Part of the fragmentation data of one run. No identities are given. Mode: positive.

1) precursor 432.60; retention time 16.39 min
75.024: 12 / 89.057: 12 / 133.014: 21 / 133.084: 13 / 149.043: 100 / 150.046: 20 / 286.218: 27 / 328.263: 27 / 360.243: 24 / 402.286: 9

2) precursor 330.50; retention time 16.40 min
75.025: 100 / 76.026: 4 / 117.073: 19 / 242.228: 4 / 286.221: 19 / 287.221: 5 / 328.269: 6

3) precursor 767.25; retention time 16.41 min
336.055: 56 / 338.049: 100 / 340.041: 75 / 342.044: 46 / 343.005: 31 / 391.055: 38 / 393.047: 40 / 444.051: 43 / 446.047: 56 / 499.057: 35

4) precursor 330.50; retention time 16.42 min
75.025: 100 / 76.027: 4 / 117.072: 17 / 242.230: 5 / 286.218: 17 / 287.219: 6 / 328.266: 6

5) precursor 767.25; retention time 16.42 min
336.050: 60 / 338.049: 100 / 340.049: 78 / 391.050: 42 / 391.061: 43 / 393.047: 45 / 444.057: 56 / 446.053: 62 / 448.051: 52 / 497.061: 42

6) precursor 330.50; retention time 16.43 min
75.025: 100 / 76.025: 5 / 77.022: 4 / 117.072: 17 / 242.226: 3 / 286.218: 16 / 287.224: 4 / 328.267: 5

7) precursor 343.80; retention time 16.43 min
73.025: 8 / 75.026: 76 / 76.026: 10 / 87.046: 9 / 117.070: 24 / 230.206: 8 / 242.233: 12 / 286.218: 100 / 287.217: 22 / 328.264: 10

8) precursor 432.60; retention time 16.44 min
75.025: 16 / 89.060: 13 / 133.013: 18 / 133.083: 14 / 149.044: 100 / 150.046: 13 / 239.149: 9 / 286.216: 29 / 328.261: 19 / 360.233: 19

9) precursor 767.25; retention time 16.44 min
336.053: 44 / 338.052: 100 / 340.044: 73 / 343.000: 36 / 391.056: 49 / 393.044: 49 / 444.057: 60 / 446.051: 73 / 448.055: 42 / 499.054: 49

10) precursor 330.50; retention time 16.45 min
75.025: 100 / 76.025: 5 / 76.027: 4 / 117.072: 16 / 242.230: 3 / 286.221: 16 / 287.221: 4 / 287.228: 4 / 328.264: 5 / 328.269: 6

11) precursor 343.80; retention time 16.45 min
69.069: 5 / 75.025: 100 / 76.025: 6 / 117.072: 29 / 117.080: 11 / 242.230: 9 / 286.221: 67 / 287.221: 20 / 288.224: 6 / 338.345: 5

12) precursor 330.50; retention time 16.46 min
75.026: 100 / 76.026: 5 / 77.023: 3 / 117.072: 17 / 242.228: 5 / 242.234: 4 / 286.215: 22 / 287.216: 5 / 287.221: 6 / 328.266: 6

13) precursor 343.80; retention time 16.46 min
75.024: 100 / 76.025: 7 / 117.073: 31 / 230.214: 6 / 242.228: 9 / 286.218: 90 / 287.221: 18 / 288.216: 6 / 288.226: 6 / 338.332: 6

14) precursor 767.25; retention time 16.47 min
285.047: 35 / 336.050: 48 / 338.054: 100 / 340.051: 76 / 342.041: 34 / 391.052: 44 / 393.052: 47 / 444.053: 46 / 446.062: 57 / 501.053: 36

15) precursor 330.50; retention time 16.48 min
75.024: 100 / 76.026: 5 / 77.022: 3 / 117.073: 17 / 242.232: 3 / 286.218: 19 / 287.223: 4 / 328.269: 7

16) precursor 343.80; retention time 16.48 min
75.026: 100 / 89.059: 9 / 117.069: 13 / 117.073: 26 / 242.228: 15 / 242.232: 13 / 286.218: 80 / 286.225: 79 / 287.219: 21 / 287.228: 16

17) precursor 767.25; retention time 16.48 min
285.047: 35 / 336.050: 41 / 338.052: 100 / 340.049: 65 / 342.047: 33 / 343.008: 30 / 391.055: 36 / 393.055: 31 / 444.054: 36 / 446.053: 48

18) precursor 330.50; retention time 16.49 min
75.025: 100 / 76.024: 5 / 76.029: 5 / 117.073: 16 / 242.228: 4 / 286.218: 19 / 287.228: 5 / 328.266: 6

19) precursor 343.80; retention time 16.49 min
69.069: 6 / 75.026: 100 / 76.025: 10 / 117.073: 23 / 242.230: 13 / 286.220: 99 / 287.228: 25 / 328.266: 7 / 338.340: 8 / 338.350: 7

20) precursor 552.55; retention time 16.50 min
87.042: 22 / 89.059: 100 / 133.085: 91 / 177.108: 35 / 177.112: 27 / 177.117: 29 / 309.277: 27 / 327.199: 23 / 371.156: 22 / 371.167: 27

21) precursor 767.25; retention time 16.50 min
285.045: 36 / 336.055: 47 / 338.049: 100 / 340.051: 74 / 391.055: 46 / 393.049: 45 / 444.053: 48 / 446.062: 48 / 448.060: 33 / 497.064: 34

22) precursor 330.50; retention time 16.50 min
75.026: 100 / 76.027: 4 / 117.073: 14 / 242.232: 3 / 286.220: 14 / 287.221: 4 / 328.264: 5

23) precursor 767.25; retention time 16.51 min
285.043: 30 / 336.055: 50 / 338.054: 100 / 340.049: 67 / 391.058: 45 / 393.047: 41 / 444.048: 50 / 446.056: 49 / 448.049: 36 / 499.060: 31

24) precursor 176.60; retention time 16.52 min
69.041: 48 / 69.044: 53 / 70.065: 68 / 75.024: 100 / 91.053: 35 / 91.056: 43 / 132.097: 36 / 149.021: 88 / 149.026: 75 / 150.110: 44

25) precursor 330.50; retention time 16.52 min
75.024: 100 / 76.026: 3 / 117.072: 14 / 286.218: 11 / 287.221: 4 / 328.263: 4

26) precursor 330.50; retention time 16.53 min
75.026: 100 / 76.025: 7 / 77.023: 4 / 117.073: 18 / 242.230: 5 / 286.218: 24 / 287.221: 6 / 328.266: 7

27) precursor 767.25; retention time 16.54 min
336.055: 47 / 338.049: 100 / 340.044: 65 / 342.041: 32 / 391.058: 48 / 393.049: 44 / 444.056: 53 / 446.047: 44 / 448.045: 32 / 448.054: 36

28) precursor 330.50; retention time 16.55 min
75.026: 100 / 76.027: 5 / 117.073: 16 / 242.226: 4 / 286.218: 17 / 287.219: 4 / 328.266: 6

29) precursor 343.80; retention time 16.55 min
71.082: 6 / 75.024: 74 / 76.023: 7 / 117.075: 30 / 242.226: 22 / 286.218: 100 / 287.219: 25 / 288.226: 7 / 328.264: 6 / 338.342: 8

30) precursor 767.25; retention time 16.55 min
336.050: 50 / 338.052: 100 / 340.049: 64 / 391.055: 65 / 393.049: 46 / 444.063: 73 / 446.053: 66 / 448.052: 50 / 497.064: 38 / 499.060: 52

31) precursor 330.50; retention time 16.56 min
75.024: 100 / 76.027: 5 / 117.072: 18 / 242.226: 4 / 286.223: 15 / 287.223: 5 / 328.269: 5

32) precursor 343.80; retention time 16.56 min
75.024: 98 / 75.027: 99 / 75.032: 16 / 117.072: 19 / 242.230: 17 / 286.201: 20 / 286.218: 100 / 286.225: 80 / 286.239: 15 / 287.219: 23

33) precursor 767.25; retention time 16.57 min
336.055: 54 / 338.049: 100 / 340.041: 85 / 342.049: 47 / 391.055: 45 / 393.055: 49 / 444.056: 61 / 446.059: 74 / 448.048: 37 / 499.053: 51

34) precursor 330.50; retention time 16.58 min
75.025: 100 / 76.026: 5 / 117.072: 15 / 286.220: 16 / 286.225: 12 / 287.221: 5 / 328.271: 5 / 328.276: 4

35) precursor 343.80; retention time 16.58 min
75.025: 100 / 117.073: 21 / 230.208: 7 / 242.226: 9 / 242.230: 9 / 242.235: 8 / 286.220: 90 / 287.209: 7 / 287.219: 22 / 287.226: 21

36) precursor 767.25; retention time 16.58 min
336.053: 54 / 338.049: 100 / 340.044: 84 / 342.047: 37 / 391.052: 45 / 393.047: 42 / 444.065: 39 / 446.059: 43 / 448.042: 33 / 499.057: 35

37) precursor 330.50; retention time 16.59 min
75.026: 100 / 76.027: 4 / 117.072: 18 / 242.232: 4 / 286.218: 18 / 287.221: 5 / 328.266: 5

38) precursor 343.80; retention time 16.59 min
75.027: 100 / 83.083: 10 / 95.084: 9 / 109.101: 9 / 117.069: 24 / 117.076: 23 / 286.218: 80 / 287.216: 14 / 287.224: 16 / 338.329: 15

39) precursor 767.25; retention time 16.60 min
285.045: 49 / 336.053: 59 / 338.044: 100 / 340.044: 81 / 391.050: 41 / 393.049: 50 / 444.054: 52 / 446.059: 71 / 497.058: 40 / 499.057: 38

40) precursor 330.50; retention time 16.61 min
75.025: 100 / 76.026: 6 / 117.070: 18 / 242.230: 5 / 286.221: 20 / 287.221: 6 / 328.264: 7

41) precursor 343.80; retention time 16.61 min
69.067: 10 / 75.025: 100 / 83.083: 8 / 97.102: 13 / 117.072: 33 / 117.081: 8 / 242.235: 12 / 286.223: 84 / 287.226: 21 / 338.345: 14

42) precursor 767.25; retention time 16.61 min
336.055: 50 / 338.049: 100 / 340.044: 69 / 342.045: 36 / 391.047: 46 / 391.061: 44 / 393.053: 47 / 444.054: 50 / 446.054: 60 / 499.057: 38

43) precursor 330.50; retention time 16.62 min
75.026: 100 / 76.026: 7 / 77.022: 4 / 117.072: 24 / 242.221: 5 / 242.227: 9 / 286.220: 26 / 287.223: 6 / 328.265: 10

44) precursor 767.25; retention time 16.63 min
285.049: 39 / 336.052: 49 / 338.051: 100 / 340.051: 71 / 342.044: 36 / 391.052: 38 / 393.046: 31 / 444.050: 40 / 446.052: 50 / 448.044: 39

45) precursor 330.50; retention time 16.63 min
75.026: 100 / 76.026: 6 / 117.072: 19 / 242.230: 4 / 286.220: 21 / 286.237: 4 / 287.223: 5 / 328.263: 7

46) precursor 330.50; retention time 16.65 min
75.025: 100 / 76.025: 4 / 76.028: 4 / 117.072: 15 / 242.228: 4 / 286.220: 18 / 287.223: 4 / 328.263: 5 / 328.268: 5 / 328.276: 4

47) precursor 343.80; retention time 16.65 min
69.068: 51 / 75.025: 96 / 81.068: 31 / 83.085: 53 / 97.099: 38 / 135.115: 34 / 286.220: 74 / 321.316: 40 / 338.342: 100 / 339.339: 32

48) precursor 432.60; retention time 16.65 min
87.043: 18 / 89.059: 34 / 133.084: 43 / 338.339: 100 / 339.344: 29 / 360.321: 32 / 360.334: 28 / 406.333: 55 / 407.329: 26 / 407.343: 17

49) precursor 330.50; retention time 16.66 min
75.024: 100 / 76.025: 6 / 117.071: 19 / 242.230: 5 / 242.234: 3 / 286.217: 17 / 287.220: 4 / 287.228: 3 / 328.260: 4 / 328.271: 5

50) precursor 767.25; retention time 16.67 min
285.047: 37 / 336.054: 51 / 338.048: 100 / 338.339: 54 / 340.048: 85 / 391.057: 40 / 393.049: 41 / 444.056: 42 / 446.043: 48 / 446.055: 53

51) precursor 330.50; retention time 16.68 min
75.026: 100 / 76.026: 6 / 76.029: 3 / 77.022: 3 / 117.071: 20 / 242.230: 5 / 242.234: 4 / 286.220: 22 / 287.223: 5 / 328.263: 7

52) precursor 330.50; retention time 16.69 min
75.026: 100 / 76.024: 4 / 76.026: 6 / 117.072: 17 / 242.228: 4 / 242.232: 5 / 286.216: 15 / 286.223: 16 / 328.266: 6 / 328.271: 6

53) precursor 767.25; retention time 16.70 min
336.055: 52 / 338.049: 100 / 338.345: 50 / 340.044: 76 / 391.055: 49 / 393.055: 42 / 444.056: 44 / 446.056: 54 / 448.051: 35 / 499.053: 32

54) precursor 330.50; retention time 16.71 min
75.024: 100 / 76.026: 7 / 117.072: 14 / 117.076: 13 / 286.222: 24 / 287.218: 5 / 287.223: 6 / 328.258: 5 / 328.266: 7 / 328.271: 7

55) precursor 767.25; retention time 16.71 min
336.049: 55 / 338.049: 100 / 338.342: 86 / 340.043: 62 / 391.052: 60 / 393.049: 46 / 444.059: 77 / 446.049: 70 / 448.054: 49 / 499.059: 45

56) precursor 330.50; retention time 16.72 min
75.025: 100 / 76.026: 6 / 117.072: 20 / 242.232: 3 / 286.220: 19 / 287.225: 5 / 328.268: 6

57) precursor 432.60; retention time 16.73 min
89.059: 7 / 133.085: 7 / 303.303: 9 / 321.316: 12 / 338.344: 100 / 339.346: 28 / 360.326: 32 / 361.330: 8 / 406.327: 46 / 407.337: 15

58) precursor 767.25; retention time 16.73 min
336.052: 53 / 338.048: 100 / 338.341: 76 / 340.046: 75 / 342.046: 39 / 343.007: 36 / 391.049: 38 / 393.054: 35 / 444.058: 37 / 446.055: 48

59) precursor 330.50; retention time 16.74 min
75.026: 100 / 76.026: 7 / 117.073: 21 / 286.217: 27 / 286.222: 21 / 286.234: 7 / 287.216: 5 / 287.223: 6 / 328.260: 7 / 328.268: 9

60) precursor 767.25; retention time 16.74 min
336.054: 52 / 338.048: 100 / 338.341: 62 / 340.046: 81 / 342.999: 36 / 391.046: 39 / 393.048: 46 / 406.330: 35 / 444.046: 45 / 446.052: 47

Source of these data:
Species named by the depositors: Water
Sample: material: river water passive sampler extract; method: in-house method, reversed-phase LC-HRMS
